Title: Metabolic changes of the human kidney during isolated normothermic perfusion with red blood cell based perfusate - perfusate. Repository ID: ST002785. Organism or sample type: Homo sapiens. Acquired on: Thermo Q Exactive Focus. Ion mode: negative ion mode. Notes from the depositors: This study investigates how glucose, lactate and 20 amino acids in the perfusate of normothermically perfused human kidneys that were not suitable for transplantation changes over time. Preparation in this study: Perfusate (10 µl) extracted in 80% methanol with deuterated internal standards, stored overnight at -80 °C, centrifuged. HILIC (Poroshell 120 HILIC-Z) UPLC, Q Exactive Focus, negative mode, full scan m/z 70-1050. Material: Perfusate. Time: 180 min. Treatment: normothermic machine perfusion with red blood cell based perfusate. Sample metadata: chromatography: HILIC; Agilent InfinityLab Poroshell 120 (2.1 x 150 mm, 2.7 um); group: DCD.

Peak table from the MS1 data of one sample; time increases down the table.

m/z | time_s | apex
76.970 | 1082 | 6.2e4
175.019 | 1083 | 1.2e5
174.892 | 1083 | 7.0e4
173.072 | 1083 | 5.7e4
118.999 | 1084 | 5.1e4
175.017 | 1085 | 1.3e5
174.894 | 1087 | 1.4e5
125.900 | 1087 | 3.8e4
175.020 | 1087 | 1.1e5
119.000 | 1087 | 5.4e4
92.034 | 1088 | 2.6e5
115.040 | 1088 | 1.3e5
105.019 | 1088 | 1.3e5
130.060 | 1089 | 3.1e4
78.958 | 1089 | 1.4e5
78.958 | 1091 | 1.3e5
125.900 | 1091 | 3.4e4
434.832 | 1094 | 3.7e4
78.958 | 1095 | 1.4e5
174.895 | 1095 | 1.2e5
174.899 | 1095 | 3.6e4
122.025 | 1095 | 3.4e4
78.959 | 1096 | 8.7e4
350.862 | 1096 | 2.8e4
130.060 | 1097 | 3.0e4
174.899 | 1099 | 3.1e4
119.001 | 1100 | 5.2e4
105.019 | 1101 | 1.4e5
125.900 | 1101 | 3.1e4
76.970 | 1101 | 7.2e4
167.987 | 1101 | 4.8e4
175.020 | 1102 | 9.8e4
171.102 | 1102 | 1.6e5
384.903 | 1105 | 3.1e4
276.879 | 1106 | 8.5e4
122.024 | 1106 | 3.3e4
174.895 | 1108 | 1.1e5
196.895 | 1108 | 8.5e4
125.900 | 1109 | 3.6e4
130.060 | 1109 | 2.8e4
79.956 | 1111 | 3.0e4
335.848 | 1112 | 3.8e4
125.900 | 1112 | 3.2e4
348.103 | 1112 | 1.4e5
78.958 | 1112 | 1.3e5
76.970 | 1112 | 7.8e4
342.947 | 1112 | 4.8e4
749.125 | 1112 | 3.5e4
174.899 | 1113 | 3.8e4
156.012 | 1114 | 6.5e4
79.956 | 1114 | 3.2e4
125.900 | 1115 | 3.0e4
174.899 | 1116 | 4.1e4
125.899 | 1116 | 3.2e4
334.848 | 1117 | 2.1e5
412.826 | 1117 | 4.4e4
136.991 | 1119 | 7.3e4
353.859 | 1120 | 5.5e4
119.001 | 1120 | 4.9e4
122.025 | 1120 | 3.4e4
156.005 | 1120 | 1.8e5
76.970 | 1121 | 8.4e4
294.890 | 1122 | 1.4e5
420.924 | 1122 | 3.0e4
256.939 | 1122 | 2.9e4
265.147 | 1122 | 7.8e4
324.937 | 1123 | 7.4e4
430.836 | 1123 | 6.5e4
306.926 | 1123 | 3.4e4
372.970 | 1123 | 2.9e4
114.936 | 1124 | 4.5e4
119.069 | 1124 | 5.1e4
390.877 | 1125 | 6.9e4
294.993 | 1126 | 9.3e4
236.920 | 1126 | 8.1e4
368.943 | 1126 | 6.7e4
348.921 | 1126 | 2.8e4
202.035 | 1126 | 4.6e4
158.951 | 1126 | 3.2e4
76.970 | 1127 | 7.8e4
288.082 | 1127 | 6.2e4
125.900 | 1127 | 3.7e4
235.922 | 1128 | 1.2e5
349.098 | 1128 | 8.1e4
428.910 | 1128 | 3.7e4
266.908 | 1128 | 2.8e4
332.083 | 1129 | 1.7e5
331.910 | 1129 | 7.9e4
372.867 | 1129 | 4.8e4
298.894 | 1129 | 4.3e4
216.912 | 1129 | 3.4e4
148.973 | 1129 | 3.9e4
158.951 | 1130 | 3.8e4
119.000 | 1130 | 5.0e4
157.005 | 1131 | 1.1e5
350.861 | 1131 | 3.9e4
228.009 | 1131 | 3.3e4
119.070 | 1132 | 5.3e4
254.938 | 1132 | 4.1e4
158.952 | 1132 | 4.4e4
